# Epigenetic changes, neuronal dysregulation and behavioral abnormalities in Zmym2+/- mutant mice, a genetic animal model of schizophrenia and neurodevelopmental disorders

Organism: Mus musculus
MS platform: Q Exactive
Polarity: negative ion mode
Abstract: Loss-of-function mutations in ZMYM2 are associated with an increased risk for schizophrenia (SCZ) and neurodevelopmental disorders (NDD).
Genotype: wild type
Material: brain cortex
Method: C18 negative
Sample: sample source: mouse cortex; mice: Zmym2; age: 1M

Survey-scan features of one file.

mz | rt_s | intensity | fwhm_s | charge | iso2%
614.142 | 44 | 3.5e5 | 4 | - | -
407.098 | 44 | 1.6e6 | 3 | - | -
575.153 | 44 | 1.5e6 | 2 | 1 | -
261.072 | 44 | 1.5e6 | 5 | - | -
306.058 | 44 | 1.4e6 | 2 | - | -
523.156 | 44 | 1.4e6 | 2 | - | -
642.116 | 44 | 1.2e6 | 2 | 1 | -
414.126 | 44 | 9.4e5 | 3 | - | -
603.071 | 44 | 8.4e5 | 3 | - | -
304.078 | 44 | 8.3e5 | 3 | - | -
103.004 | 44 | 7.6e5 | 5 | - | -
235.062 | 44 | 7.2e5 | 1 | - | -
450.139 | 44 | 6.8e5 | 3 | - | -
767.131 | 44 | 6.5e5 | 2 | - | -
535.153 | 44 | 6.3e5 | 2 | - | -
305.570 | 44 | 5.9e5 | 4 | - | -
146.037 | 44 | 5.6e5 | 5 | - | -
478.058 | 44 | 5.6e5 | 2 | - | -
447.059 | 44 | 5.3e5 | 5 | - | -
379.099 | 44 | 4.6e5 | 2 | - | -
413.142 | 44 | 4.0e5 | 2 | - | -
615.152 | 44 | 3.9e5 | 3 | - | -
244.065 | 44 | 3.6e5 | 2 | - | -
779.241 | 44 | 3.6e5 | 2 | - | -
181.028 | 44 | 3.3e5 | 5 | - | -
570.066 | 44 | 3.1e5 | 3 | - | -
206.960 | 44 | 3.1e5 | 2 | - | -
149.009 | 44 | 3.1e5 | 6 | - | -
222.991 | 44 | 2.5e5 | 3 | - | -
132.234 | 44 | 2.4e5 | 3 | - | -
282.084 | 45 | 2.0e6 | 3 | - | -
408.092 | 45 | 1.8e6 | 2 | 1 | -
376.099 | 45 | 1.6e6 | 2 | 1 | -
517.101 | 45 | 1.5e6 | 2 | 1 | -
390.115 | 45 | 1.3e6 | 2 | - | -
648.170 | 45 | 1.2e6 | 2 | 1 | -
323.078 | 45 | 1.0e6 | 3 | - | -
434.082 | 45 | 9.8e5 | 4 | - | -
130.998 | 45 | 8.8e5 | 7 | - | -
660.168 | 45 | 7.9e5 | 2 | - | -
133.014 | 45 | 6.8e5 | 2 | - | -
426.083 | 45 | 6.4e5 | 5 | - | -
309.046 | 45 | 6.1e5 | 2 | - | -
765.135 | 45 | 5.6e5 | 3 | - | -
257.077 | 45 | 4.5e5 | 5 | - | -
337.088 | 45 | 4.4e5 | 1 | - | -
700.167 | 45 | 3.6e5 | 2 | - | -
116.694 | 45 | 2.6e5 | 3 | - | -
182.976 | 45 | 2.4e5 | 3 | - | -
226.996 | 45 | 1.5e6 | 2 | - | -
124.015 | 45 | 8.6e5 | 5 | - | -
471.070 | 45 | 8.2e5 | 3 | - | -
298.023 | 45 | 8.2e5 | 2 | - | -
773.186 | 45 | 7.5e5 | 2 | - | -
75.008 | 45 | 6.7e5 | 3 | - | -
411.095 | 45 | 6.5e5 | 2 | - | -
293.068 | 45 | 6.0e5 | 2 | - | -
228.993 | 45 | 6.0e5 | 1 | - | -
389.131 | 45 | 5.7e5 | 2 | - | -
319.078 | 45 | 5.6e5 | 2 | - | -
387.085 | 45 | 5.5e5 | 1 | - | -
384.079 | 45 | 4.7e5 | 3 | - | -
342.067 | 45 | 4.5e5 | 2 | - | -
357.068 | 45 | 4.4e5 | 2 | - | -
105.019 | 45 | 4.0e5 | 3 | - | -
429.092 | 45 | 3.6e5 | 2 | - | -
229.046 | 45 | 3.3e5 | 3 | - | -
152.023 | 45 | 3.2e5 | 2 | - | -
296.037 | 45 | 2.8e5 | 3 | - | -
279.052 | 45 | 1.7e6 | 2 | - | -
300.039 | 45 | 1.3e6 | 2 | - | -
367.068 | 45 | 1.2e6 | 2 | - | -
108.020 | 45 | 7.3e5 | 2 | - | -
334.045 | 45 | 6.8e5 | 2 | - | -
609.135 | 45 | 5.3e5 | 1 | - | -
278.056 | 45 | 3.9e5 | 1 | - | -
400.041 | 45 | 3.9e5 | 1 | - | -
250.020 | 45 | 3.6e5 | 4 | - | -
265.020 | 45 | 3.4e5 | 2 | - | -
136.028 | 45 | 3.2e5 | 2 | - | -
99.009 | 45 | 1.8e6 | 10 | - | -
567.102 | 45 | 1.1e6 | 3 | - | -
728.095 | 45 | 1.0e6 | 1 | - | -
123.994 | 45 | 8.9e5 | 3 | - | -
335.042 | 45 | 8.1e5 | 3 | - | -
759.080 | 45 | 7.5e5 | 3 | - | -
152.002 | 45 | 7.5e5 | 4 | - | -
478.068 | 45 | 7.4e5 | 1 | - | -
314.028 | 45 | 6.6e5 | 1 | - | -
415.102 | 45 | 6.4e5 | 2 | - | -
236.023 | 45 | 5.0e5 | 3 | - | -
187.072 | 45 | 4.6e5 | 7 | - | -
268.070 | 45 | 4.6e5 | 4 | - | -
633.123 | 45 | 3.7e5 | 6 | - | -
734.147 | 45 | 3.7e5 | 3 | - | -
163.986 | 45 | 2.6e5 | 2 | - | -
244.022 | 46 | 1.8e6 | 3 | - | -
136.034 | 46 | 1.6e6 | 2 | - | -
603.082 | 46 | 1.3e6 | 1 | - | -
254.034 | 46 | 1.2e6 | 7 | - | -
722.040 | 46 | 8.0e5 | 2 | - | -
488.017 | 46 | 6.3e5 | 2 | - | -
655.078 | 46 | 6.2e5 | 2 | - | -
243.038 | 46 | 6.1e5 | 3 | - | -
738.096 | 46 | 5.9e5 | 2 | - | -
385.069 | 46 | 5.1e5 | 2 | - | -
530.064 | 46 | 4.8e5 | 3 | - | -
302.099 | 46 | 4.7e5 | 2 | - | -
124.029 | 46 | 4.1e5 | 4 | - | -
83.013 | 46 | 2.7e5 | 3 | - | -
597.027 | 46 | 2.2e6 | 2 | - | -
701.059 | 46 | 1.4e6 | 2 | - | -
280.035 | 46 | 1.3e6 | 3 | - | -
299.055 | 46 | 1.2e6 | 3 | - | -
237.988 | 46 | 1.2e6 | 4 | - | -
333.027 | 46 | 9.0e5 | 2 | - | -
276.040 | 46 | 8.1e5 | 3 | - | -
317.031 | 46 | 7.9e5 | 1 | - | -
366.069 | 46 | 7.7e5 | 2 | - | -
289.067 | 46 | 7.1e5 | 3 | - | -
321.064 | 46 | 7.0e5 | 2 | - | -
826.073 | 46 | 6.7e5 | 2 | - | -
409.080 | 46 | 6.1e5 | 1 | - | -
444.057 | 46 | 5.5e5 | 5 | - | -
72.993 | 46 | 5.2e5 | 8 | - | -
548.115 | 46 | 4.9e5 | 1 | - | -
510.054 | 46 | 4.8e5 | 4 | - | -
217.082 | 46 | 4.2e5 | 2 | - | -
460.980 | 46 | 4.1e5 | 4 | - | -
119.035 | 46 | 3.8e5 | 2 | - | -
392.060 | 46 | 3.1e5 | 2 | - | -
381.084 | 46 | 3.1e5 | 2 | - | -
277.038 | 46 | 2.0e6 | 3 | - | -
111.020 | 46 | 1.6e6 | 7 | - | -
320.062 | 46 | 1.5e6 | 4 | - | -
112.040 | 46 | 1.4e6 | 4 | - | -
732.042 | 46 | 1.3e6 | 2 | - | -
576.044 | 46 | 1.2e6 | 2 | - | -
230.007 | 46 | 1.1e6 | 4 | - | -
403.916 | 46 | 9.7e5 | 3 | - | -
799.036 | 46 | 8.5e5 | 2 | - | -
662.156 | 46 | 8.4e5 | 3 | - | -
443.074 | 46 | 7.1e5 | 3 | - | -
253.050 | 46 | 6.9e5 | 3 | - | -
291.053 | 46 | 6.8e5 | 2 | - | -
350.072 | 46 | 5.4e5 | 5 | - | -
341.029 | 46 | 5.2e5 | 5 | - | -
382.100 | 46 | 4.9e5 | 3 | - | -
386.042 | 46 | 4.8e5 | 4 | - | -
599.023 | 46 | 4.7e5 | 2 | - | -
366.026 | 46 | 4.7e5 | 2 | - | -
240.051 | 46 | 4.4e5 | 2 | - | -
490.064 | 46 | 4.3e5 | 2 | - | -
174.349 | 46 | 3.9e5 | 9 | - | -
613.030 | 46 | 3.4e5 | 2 | - | -
97.959 | 46 | 3.1e5 | 3 | - | -
406.064 | 46 | 2.0e6 | 3 | - | -
695.004 | 46 | 1.5e6 | 2 | - | -
71.013 | 46 | 1.3e6 | 4 | - | -
674.021 | 46 | 1.2e6 | 2 | - | -
275.021 | 46 | 1.2e6 | 2 | - | -
549.007 | 46 | 1.1e6 | 2 | - | -
634.065 | 46 | 1.0e6 | 3 | - | -
820.019 | 46 | 9.7e5 | 2 | - | -
476.092 | 46 | 9.3e5 | 3 | - | -
302.051 | 46 | 8.8e5 | 3 | - | -
451.030 | 46 | 7.9e5 | 2 | - | -
585.994 | 46 | 6.4e5 | 2 | - | -
483.146 | 46 | 4.8e5 | 1 | - | -
511.046 | 46 | 2.8e5 | 2 | - | -
401.049 | 47 | 1.7e6 | 3 | - | -
175.037 | 47 | 1.7e6 | 3 | - | -
414.047 | 47 | 1.4e6 | 4 | - | -
533.101 | 47 | 1.0e6 | 4 | - | -
404.059 | 47 | 9.3e5 | 3 | - | -
467.085 | 47 | 9.3e5 | 2 | - | -
771.998 | 47 | 8.0e5 | 1 | - | -
504.052 | 47 | 6.9e5 | 1 | - | -
379.068 | 47 | 6.6e5 | 3 | - | -
628.040 | 47 | 5.6e5 | 2 | - | -
726.017 | 47 | 5.6e5 | 2 | - | -
455.083 | 47 | 5.3e5 | 4 | - | -
577.016 | 47 | 4.9e5 | 1 | - | -
711.060 | 47 | 4.6e5 | 2 | - | -
378.012 | 47 | 4.6e5 | 3 | - | -
558.956 | 47 | 3.7e5 | 2 | - | -
259.040 | 47 | 3.6e5 | 3 | - | -
173.734 | 47 | 3.5e5 | 2 | - | -
310.103 | 47 | 3.4e5 | 2 | - | -
753.055 | 47 | 3.1e5 | 2 | - | -
542.952 | 47 | 2.0e6 | 3 | - | -
579.990 | 47 | 1.9e6 | 3 | - | -
390.900 | 47 | 1.3e6 | 2 | - | -
425.063 | 47 | 1.3e6 | 4 | - | -
230.035 | 47 | 1.2e6 | 2 | - | -
792.981 | 47 | 9.9e5 | 2 | - | -
387.010 | 47 | 9.7e5 | 3 | - | -
376.878 | 47 | 9.1e5 | 3 | - | -
424.965 | 47 | 8.9e5 | 2 | - | -
683.970 | 47 | 8.3e5 | 3 | - | -
